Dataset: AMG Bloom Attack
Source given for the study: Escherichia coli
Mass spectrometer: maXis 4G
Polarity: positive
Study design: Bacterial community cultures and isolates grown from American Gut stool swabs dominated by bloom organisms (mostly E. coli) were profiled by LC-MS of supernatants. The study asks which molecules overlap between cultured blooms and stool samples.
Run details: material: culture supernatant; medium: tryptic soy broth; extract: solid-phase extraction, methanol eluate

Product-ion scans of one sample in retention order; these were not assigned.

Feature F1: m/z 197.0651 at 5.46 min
   ProductMz      rel_int
-------------------------
      98.029           11
     101.904            3
     116.937            4
     124.994            4
     130.997            7
     131.912            6
     141.100           10
     143.927            5
     153.063            6
     154.029           14
     155.024            7
     169.048            3
     169.081           10
     180.021            5
     192.898            4
     197.064          100

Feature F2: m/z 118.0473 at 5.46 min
   ProductMz      rel_int
-------------------------
      76.903            3
      93.926            4
      94.912           18
     112.914            5
     115.927            4
     118.048          100

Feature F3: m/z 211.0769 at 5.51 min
   ProductMz      rel_int
-------------------------
      86.069           13
      87.071            5
      98.029           12
     114.053            5
     118.059            2
     121.022            3
     127.045            2
     137.027            2
     138.083            3
     143.039            1
     155.028            3
     156.103            2
     167.847            3
     168.022            2
     168.897            1
     169.021            2
     171.897            2
     183.089            8
     186.938            2
     187.941            2
     189.976            2
     194.056            1
     211.077          100

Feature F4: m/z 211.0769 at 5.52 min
   ProductMz      rel_int
-------------------------
      86.068           16
      98.032            3
      99.031            2
     114.057            2
     117.918            1
     123.025            2
     138.085            6
     150.018            3
     154.024            3
     166.030            3
     166.076            4
     169.083            2
     169.937            2
     170.053            2
     174.925            2
     183.088            5
     184.090            2
     192.007            3
     194.060            2
     195.055            3
     209.062            2
     211.076          100

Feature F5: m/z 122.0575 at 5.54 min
   ProductMz      rel_int
-------------------------
      79.029            3
     103.023            4
     105.036          100
     106.039            2
     122.057           26

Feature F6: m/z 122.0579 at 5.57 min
   ProductMz      rel_int
-------------------------
      79.031            3
     105.036          100
     106.041            5
     122.058           29

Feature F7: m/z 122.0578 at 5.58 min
   ProductMz      rel_int
-------------------------
      79.030            2
     105.036          100
     106.038            7
     122.057           27

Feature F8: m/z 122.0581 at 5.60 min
   ProductMz      rel_int
-------------------------
     103.023            3
     105.037          100
     106.040            6
     122.058           29

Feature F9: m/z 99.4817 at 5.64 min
   ProductMz      rel_int
-------------------------
      87.978           44
      96.980          100

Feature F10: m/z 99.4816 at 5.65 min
   ProductMz      rel_int
-------------------------
      78.975           10
      78.995           17
      86.976           16
      88.976           21
      96.981          100
      96.999           21

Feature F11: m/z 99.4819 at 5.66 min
   ProductMz      rel_int
-------------------------
      74.914            6
      86.977           13
      87.975           28
      96.961           13
      96.980          100
      97.022           10
      97.077           17
      97.976           16

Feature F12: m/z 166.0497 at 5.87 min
   ProductMz      rel_int
-------------------------
      83.043            9
      84.934           20
     101.983           10
     102.918            7
     107.031           10
     124.054          100
     125.031            8
     125.949            9
     135.929            7
     138.058            5
     139.079           11
     141.000            6
     166.046           54

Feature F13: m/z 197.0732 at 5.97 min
   ProductMz      rel_int
-------------------------
      85.057           11
      86.036            7
      98.032           11
     124.075           15
     125.034            7
     133.914            7
     135.056            4
     138.058           10
     153.015            8
     154.032            8
     157.090            7
     163.999            7
     166.035            7
     169.087           17
     170.089            7
     180.053            5
     192.861            5
     197.074          100

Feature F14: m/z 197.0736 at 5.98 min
   ProductMz      rel_int
-------------------------
      97.073            7
     100.046            8
     124.067            8
     124.095            8
     133.977            7
     138.053            9
     141.098           10
     152.068            8
     153.023            8
     154.030            9
     156.040            5
     168.033            6
     169.086           27
     170.082            8
     172.928            6
     179.027            8
     180.049            8
     195.058            8
     197.074          100

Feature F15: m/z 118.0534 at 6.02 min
   ProductMz      rel_int
-------------------------
      74.905            5
      76.911           12
      76.987            4
      94.917            8
     118.054          100

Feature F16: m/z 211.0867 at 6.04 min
   ProductMz      rel_int
-------------------------
      81.048            3
      82.923            2
      86.073           14
      98.019            3
      98.034            5
      99.035            3
     109.069            2
     114.054            2
     119.053            3
     136.073            2
     137.033            3
     138.082            3
     154.033            6
     159.050            1
     183.089            5
     184.103            7
     185.076            2
     190.871            2
     194.061            3
     195.022            3
     211.087          100

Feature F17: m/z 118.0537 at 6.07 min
   ProductMz      rel_int
-------------------------
      76.912           13
      94.908            2
     111.924            2
     112.923            2
     118.053          100

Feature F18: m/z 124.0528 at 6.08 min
   ProductMz      rel_int
-------------------------
      79.033            2
      80.033            2
      83.046            2
      84.019            1
     101.929            2
     105.042            5
     106.024            2
     106.045           19
     107.027            3
     115.933            3
     116.944            1
     124.053          100

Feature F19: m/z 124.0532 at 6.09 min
   ProductMz      rel_int
-------------------------
      83.037            4
     106.043           11
     115.943            2
     116.943            1
     124.053          100

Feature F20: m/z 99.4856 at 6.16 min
   ProductMz      rel_int
-------------------------
      83.973           15
      87.978           26
      96.984          100

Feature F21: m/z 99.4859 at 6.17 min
   ProductMz      rel_int
-------------------------
      87.965           38
      87.981          100
      92.926           19
      92.977           37
      96.984           97
      97.982           62

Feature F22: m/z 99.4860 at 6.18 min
   ProductMz      rel_int
-------------------------
      87.981           49
      88.976           13
      96.985          100
      97.985           15

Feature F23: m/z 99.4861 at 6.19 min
   ProductMz      rel_int
-------------------------
      78.997           24
      84.925            8
      87.982           52
      88.095           14
      96.984          100
      97.128            9
      97.981           28

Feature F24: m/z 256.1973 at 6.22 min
   ProductMz      rel_int
-------------------------
      98.033            6
     128.039           10
     143.041            8
     161.026            7
     171.935            6
     172.001            8
     172.952           10
     189.019            6
     192.824           11
     197.079           17
     203.965           12
     233.843           13
     234.833            8
     239.039            8
     251.844            8
     251.891            6
     253.848           10
     256.197          100

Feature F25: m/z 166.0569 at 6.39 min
   ProductMz      rel_int
-------------------------
      79.031            7
      81.015            5
      83.038           25
     120.915            7
     121.051            5
     123.060            6
     123.977            5
     124.031           14
     124.057          100
     127.094            8
     139.053           15
     146.039            6
     148.063           14
     149.013            8
     161.967            7
     166.056           96

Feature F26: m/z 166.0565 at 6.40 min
   ProductMz      rel_int
-------------------------
      83.038            8
      84.925            7
      84.942            5
     107.033            5
     108.036            5
     123.061            5
     124.055          100
     125.051           13
     126.037            5
     138.953            7
     148.018            5
     149.043            8
     149.067            8

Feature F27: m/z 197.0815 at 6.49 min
   ProductMz      rel_int
-------------------------
     126.096            6
     137.053           11
     152.089            6
     154.036           15
     154.957            9
     167.056            8
     171.960            8
     172.933            8
     197.080          100

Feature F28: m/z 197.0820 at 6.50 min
   ProductMz      rel_int
-------------------------
     110.049            8
     116.893            6
     124.083            5
     126.049            5
     127.051            5
     150.920            5
     154.038            6
     160.941            7
     169.094           28
     172.934            6
     190.941            6
     197.083          100

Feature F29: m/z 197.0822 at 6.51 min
   ProductMz      rel_int
-------------------------
      84.909            8
      99.035            8
     101.040            7
     108.998            8
     116.930            8
     124.009            8
     137.053            8
     150.048            9
     154.035           32
     155.893            8
     157.096            6
     162.016           11
     168.042            8
     169.089           14
     170.098            9
     174.929            8
     179.140            9
     180.047            9
     180.067            9
     182.078           11
     197.080          100

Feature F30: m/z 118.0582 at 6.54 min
   ProductMz      rel_int
-------------------------
      76.913            7
      96.924            4
     105.987            6
     106.904            2
     106.994            5
     112.925            3
     118.058          100

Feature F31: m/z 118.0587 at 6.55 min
   ProductMz      rel_int
-------------------------
      76.915            7
      94.923           12
     106.011            5
     118.058          100

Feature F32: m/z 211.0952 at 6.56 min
   ProductMz      rel_int
-------------------------
      86.078           13
      98.037            4
     114.061            3
     129.017            2
     138.093            3
     154.046            3
     155.038            3
     155.070            3
     155.120            3
     165.128            4
     168.043            4
     178.092            4
     183.103            3
     195.034            5
     211.096          100

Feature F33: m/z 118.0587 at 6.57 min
   ProductMz      rel_int
-------------------------
      77.914            5
      94.921           12
     112.929            6
     118.060          100

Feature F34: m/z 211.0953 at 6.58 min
   ProductMz      rel_int
-------------------------
      83.027            4
      86.077           21
      89.887            3
     114.063            3
     119.058            4
     148.907            4
     154.041            8
     168.038            3
     183.105           12
     184.100            4
     188.918            6
     193.034            4
     194.031            4
     196.931            4
     211.096          100

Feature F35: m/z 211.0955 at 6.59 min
   ProductMz      rel_int
-------------------------
      86.074           17
      87.079            2
      91.024            2
      98.040            3
     105.050            2
     114.065            8
     123.024            2
     128.064            2
     150.025            2
     151.902            3
     151.954            2
     152.041            3
     153.131            4
     154.036            5
     155.121            3
     166.070            3
     168.036           12
     168.927            2
     171.037            2
     179.942            2
     183.102            4
     187.983            3
     194.082            3
     211.095          100

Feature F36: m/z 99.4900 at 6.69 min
   ProductMz      rel_int
-------------------------
      79.978           11
      87.985           18
      92.926            5
      96.988          100
      97.981           22

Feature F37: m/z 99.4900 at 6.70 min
   ProductMz      rel_int
-------------------------
      78.981           10
      79.978           10
      87.980           14
      96.988          100
      97.983           17

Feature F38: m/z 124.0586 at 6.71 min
   ProductMz      rel_int
-------------------------
      82.050            1
      83.040            1
     106.054            4
     119.916            1
     124.058          100

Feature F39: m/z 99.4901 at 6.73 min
   ProductMz      rel_int
-------------------------
      87.984          100
      96.943           18
      96.989           79
      97.021           10
      97.985           32

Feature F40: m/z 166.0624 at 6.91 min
   ProductMz      rel_int
-------------------------
      82.001            3
      82.047            3
      84.060            3
      87.050            3
      88.933            3
     102.947            5
     120.052            3
     124.031            7
     124.061           43
     125.055            3
     137.978            6
     139.090            3
     140.062            6
     148.055            6
     149.104            4
     150.062            7
     161.974            4
     166.063          100

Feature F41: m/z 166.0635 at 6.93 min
   ProductMz      rel_int
-------------------------
      84.933            5
      97.057            6
     115.935            6
     120.060            6
     124.036            5
     124.058           30
     125.056            4
     142.939            5
     147.060            4
     149.037            4
     157.943            6
     166.063          100

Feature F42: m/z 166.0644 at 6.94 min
   ProductMz      rel_int
-------------------------
      83.043           18
      84.028           10
      84.943            9
      98.076            5
     107.048            7
     120.059            7
     124.061          100
     125.063            7
     126.037            5
     133.947            5
     138.931            5
     143.919            5
     147.062            5
     147.082            6
     148.051            5
     149.037            3
     163.996            8
     166.065           90

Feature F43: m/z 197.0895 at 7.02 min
   ProductMz      rel_int
-------------------------
      86.079           10
     100.055            9
     112.928           10
     124.063           11
     124.089           20
     154.048           10
     160.050            8
     165.042            8
     169.103           14
     170.096            7
     173.922           16
     174.965            5
     197.088          100

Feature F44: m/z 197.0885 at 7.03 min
   ProductMz      rel_int
-------------------------
      98.040           11
     100.056            8
     119.927            6
     124.087           10
     141.108            8
     148.056           10
     154.043           19
     169.096            7
     170.100            6
     172.946            4
     190.888            9
     197.091          100

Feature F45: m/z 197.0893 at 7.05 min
   ProductMz      rel_int
-------------------------
      98.042            9
     112.074           10
     116.947           11
     152.072            5
     154.902            9
     155.047            9
     168.944            7
     171.103           14
     178.066           13
     197.090          100

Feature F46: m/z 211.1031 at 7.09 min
   ProductMz      rel_int
-------------------------
      86.081           38
      97.083            6
     114.072            5
     115.073            5
     125.090            8
     127.060            4
     137.039            4
     151.091            6
     153.132            4
     154.044            3
     155.123            6
     168.041            8
     169.963            6
     176.961            6
     182.073            4
     183.113           23
     194.075            7
     211.102          100

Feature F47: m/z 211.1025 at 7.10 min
   ProductMz      rel_int
-------------------------
      81.055            5
      86.079           17
      98.040           18
     114.065            4
     119.926            5
     133.951            5
     136.905            4
     138.111            6
     155.947            5
     183.113           28
     211.103          100

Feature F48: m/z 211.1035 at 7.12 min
   ProductMz      rel_int
-------------------------
      86.081           24
      87.080            5
      96.025            4
      98.039           13
      99.046            3
     105.026            6
     108.023            5
     114.066            8
     123.070            5
     132.948            5
     138.101            7
     152.025            4
     156.032            4
     156.124            3
     168.045            3
     172.055            2
     177.986            5
     183.107            4
     194.062            5
     211.104          100

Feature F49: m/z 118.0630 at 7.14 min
   ProductMz      rel_int
-------------------------
      76.920           12
      94.925            9
     103.994            2
     108.002            7
     114.930            3
     118.064          100

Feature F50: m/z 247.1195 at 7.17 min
   ProductMz      rel_int
-------------------------
     100.921            6
     124.063          100
     125.066            7
     135.943           12
     137.029            6
     148.059           11
     150.928           12
     158.003            8
     177.067            7
     189.075            5
     199.960            4
     203.010            8
     206.078            5
     207.092            8
     213.040            8
     242.865            7

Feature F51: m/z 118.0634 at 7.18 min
   ProductMz      rel_int
-------------------------
      76.919            4
      77.924            7
      87.986            5
      94.921            4
     112.935            6
     118.063          100
